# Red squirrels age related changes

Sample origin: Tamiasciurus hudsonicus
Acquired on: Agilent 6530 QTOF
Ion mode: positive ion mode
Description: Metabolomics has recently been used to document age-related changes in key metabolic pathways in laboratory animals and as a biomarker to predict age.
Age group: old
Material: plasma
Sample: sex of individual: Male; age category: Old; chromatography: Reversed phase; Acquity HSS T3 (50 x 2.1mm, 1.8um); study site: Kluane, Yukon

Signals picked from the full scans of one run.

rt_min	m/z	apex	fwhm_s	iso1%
24.98	416.779	6.5e3	6	61
24.98	862.555	5.4e3	3	73
24.98	834.072	4.7e3	5	-
24.99	619.293	5.6e3	7	39
24.99	838.603	5.6e3	4	-
24.99	445.763	5.3e3	5	64
24.99	385.168	3.7e3	5	28
24.99	444.762	3.4e3	5	51
25.00	842.564	3.2e3	7	80
25.00	446.762	2.9e3	4	52
25.01	732.589	4.6e3	4	-
25.01	445.366	4.0e3	4	-
25.01	182.972	3.0e3	6	-
25.02	814.540	1.2e4	3	49
25.02	752.557	9.0e3	4	53
25.02	774.582	4.8e3	10	52
25.02	415.756	2.9e3	4	-
25.02	412.777	1.5e4	3	53
25.02	820.583	1.1e4	8	60
25.02	767.601	6.0e3	2	-
25.02	413.774	4.2e3	4	-
25.02	841.567	3.6e3	7	91
25.02	823.598	3.5e3	5	-
25.02	404.780	3.4e3	3	56
25.03	504.346	6.1e3	3	30
25.03	806.071	3.3e3	4	-
25.03	831.067	2.8e3	4	63
25.04	424.776	1.9e4	4	48
25.04	818.069	6.3e3	3	44
25.04	827.060	4.1e3	4	74
25.04	728.560	3.4e3	4	52
25.05	829.571	8.3e3	6	106
25.05	433.762	3.4e3	5	-
25.05	361.168	2.8e3	4	25
25.06	839.060	4.0e3	6	90
25.07	840.054	3.0e3	6	35
25.21	726.543	1.1e4	4	48
25.21	815.060	5.7e3	8	96
25.21	807.074	4.1e3	8	-
25.21	785.051	3.1e3	6	-
25.21	798.085	2.7e3	7	-
25.22	805.573	1.5e4	7	100
25.22	752.559	1.0e4	5	49
25.22	766.538	1.0e4	4	49
25.22	421.764	6.0e3	9	55
25.22	799.602	3.1e3	3	-
25.22	784.577	6.3e3	4	50
25.22	817.575	4.9e3	5	96
25.22	434.275	4.1e3	9	-
25.22	748.539	2.8e3	4	47
25.22	391.756	2.7e3	7	39
25.23	782.598	1.3e4	4	54
25.23	424.778	5.3e3	9	51
25.23	420.764	4.6e3	8	48
25.23	790.592	4.2e3	4	-
25.23	804.577	3.8e3	10	-
25.23	827.065	3.1e3	9	-
25.23	339.166	3.1e3	3	29
25.23	826.579	2.7e3	8	-
25.24	506.361	1.3e4	9	30
25.24	437.785	6.6e3	4	56
25.24	337.168	6.4e3	10	-
25.24	839.614	6.0e3	6	-
25.24	830.582	5.0e3	7	91
25.24	831.600	3.8e3	10	-
25.24	620.295	3.3e3	5	-
25.24	834.080	3.0e3	9	-
25.24	888.530	2.8e3	13	-
25.25	742.571	6.0e3	5	44
25.25	870.558	3.5e3	9	63
25.25	840.063	3.1e3	8	51
25.26	766.553	6.0e3	7	57
25.26	740.558	4.3e3	6	58
25.27	794.590	9.1e3	9	52
25.27	800.070	3.9e3	7	-
25.27	807.577	3.4e3	19	55
25.27	422.763	2.7e3	10	51
25.27	799.580	5.8e3	6	-
25.27	407.776	2.7e3	4	-
25.28	339.173	4.0e3	6	28
25.28	803.079	3.5e3	5	82
25.29	819.077	5.4e3	7	40
25.29	802.591	4.2e3	10	-
25.29	827.567	3.8e3	9	77
25.29	492.346	3.4e3	6	29
25.30	406.777	1.0e4	6	51
25.30	780.580	8.7e3	7	64
25.31	822.082	5.6e3	7	42
25.31	702.543	4.5e3	6	-
25.31	761.592	3.6e3	6	-
25.31	816.075	3.2e3	5	-
25.31	532.376	3.1e3	6	-
25.31	732.558	2.8e3	5	-
25.32	429.373	1.1e4	6	34
25.32	821.597	6.9e3	8	-
25.32	413.774	4.6e3	4	-
25.32	738.545	3.0e3	5	42
25.32	716.559	7.5e3	5	41
25.32	645.309	2.9e3	6	41
25.34	174.958	5.3e3	8	-
25.34	404.780	3.7e3	6	58
25.34	866.545	2.8e3	8	63
25.35	840.588	1.3e4	5	55
25.35	685.553	5.9e3	5	60
25.35	669.558	5.8e3	5	51
25.35	671.573	4.4e3	5	48
25.35	605.305	3.2e3	3	38
25.35	98.962	3.2e3	10	-
25.36	369.352	8.3e3	9	37
25.36	695.574	6.9e3	5	50
25.36	784.585	6.3e3	11	55
25.36	853.721	4.2e3	6	68
25.36	126.986	3.6e3	13	-
25.36	176.953	3.2e3	7	-
25.36	923.765	2.7e3	4	58
25.37	799.559	8.7e3	3	-
25.37	846.599	7.6e3	5	-
25.37	383.757	7.1e3	4	44
25.37	185.988	2.9e3	11	-
25.37	603.299	2.9e3	5	45
25.37	824.614	1.8e4	5	51
25.37	798.565	1.6e4	3	-
25.37	407.760	3.4e3	4	-
25.37	870.591	3.0e3	4	-
25.38	392.776	7.1e3	6	-
25.38	848.612	6.3e3	6	65
25.39	393.283	3.1e3	4	-
25.39	401.767	3.1e3	5	53
25.40	799.083	3.6e3	5	-
25.40	896.567	3.1e3	12	-
25.41	842.576	2.8e3	4	-
25.42	806.096	3.3e3	5	103
25.42	808.091	3.2e3	7	-
25.42	831.586	1.3e4	7	102
25.42	399.296	7.9e3	7	53
25.42	434.772	7.0e3	10	46
25.42	363.183	6.4e3	10	23
25.42	805.096	5.3e3	6	105
25.42	433.772	4.1e3	10	-
25.43	815.082	3.3e3	3	-
25.44	841.076	5.1e3	8	63
25.44	843.586	4.5e3	6	98
25.44	833.086	4.0e3	7	-
25.44	435.771	3.7e3	8	45
25.44	914.543	2.7e3	21	-
25.45	770.583	1.6e4	6	47
25.46	447.284	3.8e3	9	72
25.47	839.615	5.2e3	4	-
25.47	437.784	4.5e3	6	58
25.47	704.560	4.4e3	7	44
25.48	816.594	1.3e4	5	53
25.50	617.514	8.4e3	5	49
25.50	599.505	6.4e3	5	47
25.50	802.056	4.4e3	4	-
25.51	395.756	7.5e3	5	51
25.51	634.543	4.7e3	6	46
25.51	802.064	4.1e3	8	45
25.51	953.544	2.9e3	17	69
25.52	846.599	1.5e4	6	57
25.52	663.455	1.2e4	5	48
25.52	761.627	4.0e3	2	-
25.52	708.512	3.3e3	6	56
25.53	685.437	1.5e4	5	49
25.53	736.545	5.6e3	6	53
25.53	806.581	4.0e3	14	60
25.54	842.603	1.6e4	6	59
25.54	429.787	3.0e3	6	-
25.55	400.777	6.5e3	6	57
25.55	782.585	5.6e3	7	-
25.55	412.783	2.7e3	11	-
25.56	792.585	9.1e3	6	56
25.57	862.628	6.2e3	8	58
25.57	169.984	5.9e3	16	-
25.57	408.765	5.3e3	5	58
25.57	761.607	2.8e3	8	-
25.57	110.009	2.7e3	16	-
25.57	823.086	2.7e3	3	-
25.58	884.600	3.3e3	7	-
25.58	835.075	2.7e3	4	-
25.59	383.757	7.7e3	6	44
25.59	783.574	3.8e3	9	-
25.59	634.563	3.0e3	5	-
25.60	419.785	9.8e3	7	55
25.60	828.590	2.8e3	7	76
25.61	758.577	6.6e3	13	-
25.61	159.983	5.4e3	16	-
25.61	633.311	4.6e3	6	52
25.62	186.981	1.5e4	16	-
25.62	176.953	3.5e3	12	-
25.62	885.571	2.7e3	5	77
25.62	603.302	2.6e3	6	40
25.62	140.995	1.2e4	16	-
25.62	685.550	9.3e3	8	51
25.62	695.575	6.7e3	8	51
25.62	589.481	6.3e3	4	51
25.62	669.559	5.8e3	8	53
25.62	853.724	5.5e3	8	68
25.62	844.609	5.5e3	10	55
25.62	671.573	4.8e3	7	52
25.62	113.976	3.6e3	14	-
25.62	840.620	2.8e3	8	-
25.63	173.961	7.4e3	16	-
25.63	860.613	7.1e3	20	-
25.64	174.958	5.6e3	12	-
25.64	880.564	2.9e3	7	63
25.64	133.930	2.9e3	11	-
25.65	605.315	7.5e3	5	45
25.65	138.972	3.3e3	16	-
25.65	827.605	2.8e3	5	-
25.66	816.088	3.0e3	6	-
25.67	417.789	1.3e4	5	62
25.67	426.777	8.7e3	4	46
25.68	427.774	3.9e3	5	-
25.68	815.099	3.4e3	4	-
25.68	396.764	7.2e3	6	58
25.68	890.546	2.7e3	21	-
25.69	821.080	2.9e3	8	-
25.70	435.784	2.9e3	8	-
25.71	506.362	1.3e4	10	38
25.71	791.068	4.1e3	3	-
25.71	421.773	3.6e3	9	56
25.72	807.595	1.3e4	6	92
25.72	792.616	5.1e3	7	-
25.73	405.788	9.0e3	10	-
25.73	339.183	6.6e3	10	-
25.73	809.086	5.6e3	8	50
25.73	799.599	8.7e3	7	87
25.73	816.577	5.9e3	6	83
25.73	341.179	2.8e3	9	-
25.74	802.602	3.4e3	7	82
25.74	801.090	2.8e3	8	-
25.75	414.783	8.3e3	10	46
25.76	406.290	4.9e3	9	38
25.77	415.777	3.4e3	9	45
25.78	770.575	3.4e3	6	51
25.78	768.550	6.6e3	7	54
25.78	779.067	6.1e3	5	30
25.78	393.754	3.1e3	6	-
25.80	384.764	1.3e4	6	48
25.80	435.287	4.3e3	12	25
25.80	393.750	3.2e3	6	-
25.81	819.108	2.8e3	7	83
25.82	787.613	7.5e3	37	-
25.82	929.546	2.8e3	18	-
25.83	434.297	4.1e3	6	55
25.83	822.118	2.6e3	5	-
25.83	425.312	1.2e4	6	54
25.84	761.647	6.1e3	4	55
25.84	906.589	3.9e3	6	73
25.86	844.619	1.0e4	6	56
25.87	639.498	3.0e3	5	42
25.88	802.583	1.0e4	6	59
25.88	868.564	4.6e3	11	62
25.88	784.599	3.7e3	9	-
25.88	409.773	3.5e3	4	-
25.88	885.575	3.4e3	6	-
25.88	785.631	2.8e3	4	-
25.88	862.619	3.8e3	7	65
25.89	761.630	5.3e3	6	-
25.89	842.601	2.9e3	13	64
25.89	806.576	2.9e3	13	-
25.91	799.639	6.3e3	8	-
25.91	831.694	6.2e3	5	-
25.91	832.631	4.9e3	4	-
25.92	760.615	9.1e3	8	-
25.92	821.620	6.1e3	9	-
25.92	827.635	5.1e3	8	-
25.92	783.605	4.8e3	10	-
25.92	909.552	3.2e3	8	-
25.93	685.554	1.7e4	17	54
25.93	848.624	7.3e3	10	56
25.93	809.593	6.4e3	22	-
25.93	853.724	1.7e4	36	56
25.93	689.515	5.9e3	5	-
25.93	126.985	3.8e3	4	-
25.93	935.740	2.8e3	27	-
25.94	826.632	8.4e3	9	-
25.94	756.585	4.4e3	8	-
25.94	638.572	4.0e3	5	-
25.94	406.300	3.3e3	6	61
25.94	848.758	3.1e3	8	-
25.95	610.541	1.5e4	5	41
25.95	735.588	3.8e3	6	60
25.95	823.618	3.3e3	5	-
25.95	313.274	3.2e3	6	-
25.96	575.504	1.5e4	5	44
25.96	316.233	3.5e3	5	44
25.97	618.503	3.0e3	5	-
25.98	834.616	6.4e3	9	53
26.00	955.558	3.6e3	13	78
26.00	916.560	2.7e3	16	64
26.01	426.793	1.4e4	12	57
26.01	619.295	1.2e4	19	46
26.01	894.576	7.5e3	13	62
26.01	904.594	3.6e3	11	58
26.02	906.554	2.9e3	10	-
26.03	910.550	2.8e3	3	-
26.03	860.616	1.5e4	7	57
26.03	185.988	3.2e3	29	-
26.05	673.584	2.8e3	15	-
26.06	855.723	3.6e3	18	-
26.07	419.311	3.2e3	5	-
26.08	669.559	1.7e4	12	50
26.08	696.578	8.9e3	19	-
26.08	760.597	2.9e3	8	-
26.08	821.641	1.5e4	8	77
26.08	923.759	2.8e3	13	-
26.09	820.620	1.4e4	11	-
26.10	803.633	3.6e3	6	-
26.11	647.327	5.6e3	6	43
26.11	897.687	2.7e3	5	-
26.12	695.575	1.7e4	20	-
26.12	648.588	4.0e3	6	50
26.12	825.623	3.4e3	7	-
26.13	844.619	4.2e3	8	63
26.13	214.986	3.3e3	5	-
26.13	834.605	3.3e3	6	-
26.14	806.645	1.3e4	5	55
26.15	780.587	8.4e3	13	57
26.15	188.979	3.0e3	129	-
26.16	604.520	3.3e3	6	-
26.18	886.618	4.2e3	6	65
26.18	761.601	5.7e3	7	61
26.19	864.650	8.9e3	8	60
26.19	576.572	8.9e3	5	44
26.19	337.274	4.1e3	6	30
26.20	664.590	1.7e4	7	49
26.20	619.531	1.7e4	6	46
26.20	594.583	1.3e4	5	48
26.20	810.612	1.1e4	13	-
26.20	778.574	9.1e3	10	50
26.20	339.290	4.6e3	6	-
26.20	782.578	3.6e3	23	-
26.21	786.608	1.3e4	39	-
26.21	650.573	7.2e3	8	50
26.21	714.454	6.5e3	6	61
26.21	709.503	3.7e3	6	47
26.21	701.501	3.4e3	3	-
26.22	329.243	1.1e4	7	49
26.22	699.476	6.2e3	7	64
26.22	657.488	5.4e3	7	44
26.22	675.452	5.2e3	7	43
26.22	768.585	3.8e3	7	61
26.22	760.585	3.7e3	20	-
26.23	703.491	4.9e3	5	54
26.23	569.369	1.2e4	6	39
26.23	770.606	9.7e3	7	55
26.23	773.626	6.5e3	9	39
26.23	666.600	2.9e3	4	-
26.24	706.577	4.7e3	6	63
26.24	691.533	4.0e3	8	52
26.25	801.668	3.6e3	7	-
26.26	840.649	1.6e4	10	56
26.27	813.681	7.5e3	6	-
26.27	821.646	6.7e3	6	-
26.28	824.624	1.4e4	8	54
26.28	862.631	8.7e3	7	56
26.28	752.560	7.9e3	6	47
26.28	653.484	6.2e3	5	47
26.28	835.660	4.5e3	6	-
26.28	832.659	1.0e4	6	59
26.29	707.565	2.8e3	9	-
26.31	852.712	8.6e3	34	-
26.31	855.731	3.5e3	18	-
26.31	951.734	3.2e3	24	-
26.32	744.591	4.9e3	7	40
26.32	185.988	3.2e3	212	-
26.33	144.968	2.8e3	8	-
26.33	851.711	1.4e4	34	-
26.33	906.754	3.3e3	37	-
26.33	933.783	3.0e3	28	-
26.33	290.927	3.0e3	63	-
26.34	205.987	3.5e3	56	-
26.34	158.012	2.7e3	56	-
26.35	689.573	3.8e3	10	-
26.35	826.671	3.1e3	6	-
26.35	305.019	2.8e3	18	-
26.36	696.579	1.4e4	11	-
26.36	637.498	1.1e4	5	40
26.36	182.971	6.9e3	171	-
26.36	896.766	4.3e3	15	-
26.36	923.769	4.1e3	22	-
26.36	885.553	3.6e3	41	-
26.36	74.097	3.1e3	24	-
26.36	674.597	3.0e3	11	-
26.37	122.977	3.1e3	159	-
26.38	893.728	1.4e4	19	62
26.38	891.742	1.1e4	15	70
26.38	881.758	3.4e3	8	-
26.38	214.988	3.3e3	128	-
26.38	922.765	3.1e3	26	-
26.38	369.352	1.8e4	14	32
26.38	920.743	1.3e4	22	41
26.38	927.744	1.1e4	22	68
26.38	929.757	9.8e3	14	-
26.38	697.585	4.9e3	12	33
26.38	878.731	4.5e3	13	83
26.38	924.785	4.3e3	20	67
26.38	690.605	3.5e3	11	-
26.38	931.771	3.4e3	16	-
